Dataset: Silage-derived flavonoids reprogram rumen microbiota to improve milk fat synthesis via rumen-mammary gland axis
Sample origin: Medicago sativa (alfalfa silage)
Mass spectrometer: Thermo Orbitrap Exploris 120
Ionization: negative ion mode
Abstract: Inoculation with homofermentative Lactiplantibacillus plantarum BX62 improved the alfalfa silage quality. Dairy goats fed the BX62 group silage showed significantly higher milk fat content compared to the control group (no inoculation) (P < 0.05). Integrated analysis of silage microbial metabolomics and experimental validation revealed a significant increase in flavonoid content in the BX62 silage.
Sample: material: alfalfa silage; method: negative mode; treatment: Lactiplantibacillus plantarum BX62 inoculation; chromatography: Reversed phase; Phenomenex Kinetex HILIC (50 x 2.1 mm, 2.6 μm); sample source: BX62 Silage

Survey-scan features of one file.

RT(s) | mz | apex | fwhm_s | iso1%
12 | 141.0165 | 6.5e6 | 9 | -
13 | 116.9281 | 4.5e6 | 18 | -
19 | 236.9913 | 3.8e6 | 2 | 14
19 | 283.0275 | 3.3e6 | 3 | 18
19 | 425.0386 | 1.3e6 | 2 | 37
19 | 311.9291 | 9.6e5 | 2 | -
19 | 379.0022 | 6.2e6 | 2 | 36
19 | 348.9846 | 2.3e6 | 2 | 30
19 | 383.0281 | 1.5e6 | 2 | 33
19 | 323.9627 | 1.4e6 | 2 | -
19 | 335.9733 | 1.2e6 | 3 | -
19 | 455.0365 | 1.2e6 | 2 | -
19 | 461.0038 | 2.8e6 | 2 | 45
19 | 488.0215 | 2.7e6 | 2 | 43
19 | 313.0254 | 2.3e6 | 3 | 30
19 | 563.0017 | 1.8e6 | 2 | 59
19 | 561.0036 | 1.8e6 | 2 | -
19 | 588.0214 | 1.3e6 | 2 | -
19 | 745.0375 | 1.3e6 | 2 | 52
19 | 787.0507 | 1.2e6 | 2 | -
19 | 562.0047 | 1.2e6 | 2 | -
19 | 829.0633 | 1.2e6 | 2 | 65
19 | 418.9924 | 1.1e6 | 2 | 44
19 | 590.0204 | 1.1e6 | 2 | -
19 | 446.0109 | 1.0e6 | 2 | -
20 | 629.0571 | 7.2e6 | 2 | 45
20 | 525.0262 | 6.9e6 | 2 | -
20 | 628.0594 | 6.4e6 | 2 | -
20 | 527.0247 | 5.4e6 | 2 | 44
20 | 526.0272 | 4.9e6 | 2 | -
20 | 601.0254 | 4.4e6 | 2 | 62
20 | 401.0260 | 3.8e6 | 2 | 42
20 | 687.0496 | 2.5e6 | 2 | 50
20 | 729.0586 | 2.4e6 | 2 | 49
20 | 683.0245 | 2.4e6 | 2 | 68
20 | 669.0384 | 2.3e6 | 2 | 58
20 | 727.0605 | 2.3e6 | 2 | -
20 | 668.0398 | 2.0e6 | 2 | -
20 | 627.0270 | 2.0e6 | 2 | 58
20 | 625.0275 | 2.0e6 | 2 | -
20 | 686.0529 | 1.9e6 | 2 | -
20 | 543.0376 | 1.8e6 | 2 | -
20 | 643.0370 | 1.8e6 | 2 | 65
20 | 685.0524 | 1.8e6 | 2 | -
20 | 728.0613 | 1.8e6 | 2 | -
20 | 305.0190 | 1.6e6 | 2 | -
20 | 626.0293 | 1.5e6 | 2 | -
20 | 743.0392 | 1.4e6 | 2 | -
20 | 544.0382 | 1.2e6 | 1 | -
20 | 545.0360 | 1.2e6 | 2 | 54
20 | 471.0317 | 1.2e6 | 2 | -
20 | 517.0005 | 1.1e6 | 2 | -
20 | 447.0337 | 1.1e6 | 2 | -
20 | 483.0161 | 1.1e6 | 2 | -
20 | 374.9901 | 1.1e6 | 2 | -
20 | 203.9990 | 1.0e6 | 3 | -
20 | 583.0250 | 1.0e6 | 2 | -
20 | 287.1087 | 3.7e6 | 2 | 19
20 | 329.0205 | 3.7e6 | 2 | 29
20 | 429.1200 | 3.6e6 | 2 | 39
20 | 420.9619 | 3.2e6 | 1 | 44
20 | 316.0126 | 3.2e6 | 2 | 32
20 | 347.0309 | 2.7e6 | 2 | -
20 | 541.0138 | 2.6e6 | 2 | 49
20 | 238.9710 | 2.5e6 | 2 | -
20 | 273.0931 | 2.3e6 | 2 | -
20 | 415.1044 | 2.1e6 | 2 | 41
20 | 174.0013 | 2.0e6 | 2 | -
20 | 336.9388 | 1.9e6 | 2 | -
20 | 180.9473 | 1.7e6 | 2 | -
20 | 441.0132 | 1.7e6 | 2 | 42
20 | 287.0099 | 1.6e6 | 2 | -
20 | 274.0022 | 1.5e6 | 2 | -
20 | 571.1316 | 1.4e6 | 2 | 42
20 | 399.0022 | 1.3e6 | 2 | -
20 | 387.1092 | 1.3e6 | 2 | -
20 | 187.0091 | 1.2e6 | 3 | -
20 | 599.0010 | 1.1e6 | 1 | -
21 | 356.0309 | 6.0e6 | 2 | -
21 | 349.0612 | 2.9e6 | 1 | -
21 | 299.0014 | 2.9e6 | 2 | 20
21 | 501.1446 | 2.8e6 | 2 | -
21 | 322.9854 | 2.7e6 | 2 | -
21 | 98.9555 | 2.5e6 | 2 | -
21 | 223.0451 | 2.4e6 | 2 | -
21 | 280.9753 | 1.7e6 | 2 | -
21 | 315.0380 | 1.6e6 | 2 | -
21 | 229.9973 | 1.3e6 | 2 | -
21 | 334.9692 | 1.3e6 | 1 | -
21 | 281.0867 | 6.4e6 | 6 | 11
21 | 243.0171 | 5.7e6 | 2 | -
21 | 207.0502 | 4.8e6 | 2 | -
21 | 373.0463 | 4.5e6 | 2 | 32
21 | 337.0760 | 3.9e6 | 2 | -
21 | 262.0558 | 3.9e6 | 2 | -
21 | 294.9472 | 3.6e6 | 1 | -
21 | 189.9755 | 3.4e6 | 2 | -
21 | 296.9442 | 3.3e6 | 1 | -
21 | 152.9359 | 2.6e6 | 1 | -
21 | 355.0869 | 2.0e6 | 2 | -
21 | 287.0361 | 1.9e6 | 2 | -
21 | 154.9332 | 1.8e6 | 1 | -
21 | 324.9920 | 1.2e6 | 1 | -
21 | 311.9965 | 1.2e6 | 2 | -
21 | 245.0328 | 1.1e6 | 2 | -
21 | 274.9572 | 1.1e6 | 2 | -
21 | 231.0354 | 4.8e6 | 3 | -
21 | 191.0190 | 3.8e6 | 3 | -
21 | 163.0242 | 2.8e6 | 2 | -
21 | 341.0034 | 1.7e6 | 2 | -
21 | 205.9620 | 1.5e6 | 2 | -
21 | 244.0667 | 1.3e6 | 2 | -
21 | 206.0067 | 1.3e6 | 2 | -
21 | 304.0515 | 1.1e6 | 2 | -
22 | 108.9015 | 7.1e6 | 2 | -
22 | 222.9772 | 6.1e6 | 2 | -
22 | 110.8986 | 4.8e6 | 2 | -
22 | 105.0189 | 3.5e6 | 5 | -
22 | 320.0378 | 2.8e6 | 2 | -
22 | 224.9745 | 2.4e6 | 2 | -
22 | 243.9177 | 2.3e6 | 2 | -
22 | 323.0376 | 2.1e6 | 2 | -
22 | 206.9907 | 1.4e6 | 2 | -
22 | 267.9620 | 1.3e6 | 2 | -
22 | 275.0532 | 1.3e6 | 2 | -
22 | 353.0481 | 1.2e6 | 2 | -
22 | 247.0216 | 4.9e6 | 2 | -
22 | 132.9458 | 4.4e6 | 2 | -
22 | 276.0481 | 3.3e6 | 2 | 21
22 | 319.0538 | 2.9e6 | 2 | -
22 | 191.9828 | 2.8e6 | 2 | -
22 | 204.9779 | 2.7e6 | 2 | -
22 | 161.9723 | 2.2e6 | 2 | -
22 | 329.0120 | 1.8e6 | 2 | -
22 | 290.0636 | 1.4e6 | 2 | -
22 | 262.0325 | 1.3e6 | 3 | -
22 | 193.9798 | 1.2e6 | 2 | -
22 | 175.9879 | 1.2e6 | 2 | -
22 | 245.0423 | 1.2e6 | 6 | -
22 | 291.0113 | 1.1e6 | 2 | -
22 | 206.9752 | 1.0e6 | 2 | -
23 | 306.0586 | 7.4e6 | 2 | -
23 | 187.0007 | 6.7e6 | 2 | -
23 | 87.0084 | 6.0e6 | 2 | -
23 | 216.0271 | 5.9e6 | 2 | -
23 | 162.9563 | 5.9e6 | 2 | -
23 | 268.1027 | 5.7e6 | 2 | -
23 | 145.0977 | 4.3e6 | 4 | -
23 | 186.0166 | 2.7e6 | 2 | -
23 | 113.0352 | 2.6e6 | 4 | -
23 | 230.0428 | 2.5e6 | 2 | -
23 | 200.0323 | 2.3e6 | 2 | -
23 | 171.0142 | 1.9e6 | 3 | -
23 | 202.0116 | 1.7e6 | 2 | -
23 | 259.0691 | 1.7e6 | 2 | -
23 | 227.0319 | 1.6e6 | 2 | -
23 | 261.0581 | 1.6e6 | 4 | -
23 | 359.0225 | 1.4e6 | 2 | -
23 | 260.0616 | 1.4e6 | 3 | -
23 | 245.0537 | 1.3e6 | 2 | -
23 | 207.0865 | 1.3e6 | 2 | -
23 | 172.0010 | 1.2e6 | 2 | -
23 | 263.0164 | 1.2e6 | 2 | -
23 | 260.0166 | 9.9e5 | 2 | -
23 | 418.0595 | 9.7e5 | 2 | -
23 | 145.0614 | 9.6e5 | 3 | -
23 | 312.1288 | 6.0e6 | 2 | 14
23 | 259.0327 | 4.7e6 | 2 | -
23 | 339.1758 | 2.7e6 | 3 | -
23 | 273.0848 | 2.3e6 | 2 | -
23 | 173.0449 | 2.2e6 | 2 | -
23 | 187.0369 | 1.9e6 | 3 | -
23 | 288.0591 | 1.7e6 | 2 | -
23 | 419.0591 | 1.5e6 | 2 | -
23 | 159.0292 | 1.4e6 | 4 | -
23 | 275.0640 | 1.4e6 | 2 | -
23 | 187.9878 | 1.3e6 | 2 | -
23 | 325.1604 | 1.2e6 | 2 | -
23 | 85.0291 | 1.2e6 | 11 | -
23 | 141.0189 | 9.8e5 | 2 | -
23 | 389.0331 | 9.7e5 | 3 | -
23 | 239.0763 | 7.8e6 | 4 | 9
23 | 151.0605 | 7.5e6 | 2 | -
23 | 242.0427 | 6.1e6 | 1 | 11
23 | 164.0380 | 4.3e6 | 2 | -
23 | 342.1754 | 3.5e6 | 2 | -
23 | 402.1965 | 3.5e6 | 3 | 20
23 | 181.0709 | 2.5e6 | 2 | -
23 | 247.0127 | 2.1e6 | 3 | -
23 | 286.0771 | 1.9e6 | 1 | -
23 | 226.0686 | 1.8e6 | 2 | -
23 | 121.0501 | 1.7e6 | 2 | -
23 | 290.0721 | 1.6e6 | 2 | -
23 | 298.1132 | 1.5e6 | 3 | -
23 | 201.0373 | 1.4e6 | 3 | -
23 | 230.9718 | 1.2e6 | 3 | -
23 | 315.1039 | 9.5e5 | 1 | -
24 | 154.0615 | 6.6e6 | 4 | 8
24 | 202.1076 | 6.6e6 | 1 | -
24 | 261.0456 | 5.5e6 | 2 | 13
